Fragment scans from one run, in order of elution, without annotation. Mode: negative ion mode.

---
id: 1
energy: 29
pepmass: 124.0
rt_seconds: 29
mass: [59.7,61.8,79.5,104.0,104.9,123.9]
intensity: [3,100,85,4,14,41]

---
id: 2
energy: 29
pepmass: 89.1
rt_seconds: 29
mass: [88.8]
intensity: [100]

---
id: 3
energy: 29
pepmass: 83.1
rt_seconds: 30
mass: [82.7]
intensity: [100]

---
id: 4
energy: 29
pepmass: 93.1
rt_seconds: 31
mass: [60.8,92.7]
intensity: [1,100]

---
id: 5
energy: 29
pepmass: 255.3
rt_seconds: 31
mass: [112.8,114.8,132.5,175.6,179.2,194.2,210.9,212.2,212.9,226.0,226.9,231.0,235.9,236.8,238.3,240.9,246.0,255.3]
intensity: [14,10,6,13,7,9,48,18,17,11,5,9,42,10,16,10,9,100]

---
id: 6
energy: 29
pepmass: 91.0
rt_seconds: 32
mass: [89.9,90.7]
intensity: [10,100]

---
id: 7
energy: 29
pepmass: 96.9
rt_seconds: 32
mass: [52.7,96.7]
intensity: [4,100]

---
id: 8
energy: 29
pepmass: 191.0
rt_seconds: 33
mass: [110.8,172.9]
intensity: [100,31]

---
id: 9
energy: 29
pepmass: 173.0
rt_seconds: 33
mass: [84.8,110.8,128.8]
intensity: [3,56,100]

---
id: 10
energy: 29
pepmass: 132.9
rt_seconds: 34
mass: [71.0,86.9,114.9,132.7]
intensity: [1,1,12,100]

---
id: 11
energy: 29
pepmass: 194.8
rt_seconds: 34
mass: [96.7,132.8]
intensity: [100,8]

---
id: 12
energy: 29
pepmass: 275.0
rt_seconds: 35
mass: [114.7,157.9,158.9,159.9,257.1]
intensity: [10,26,100,5,6]

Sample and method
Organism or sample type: Nicotiana tabacum
Run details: material: leaf; strain: White Burley; method: LC-MS negative ion mode, Thermo LTQ
Project: M-CMV infected Nicotiana tabacum
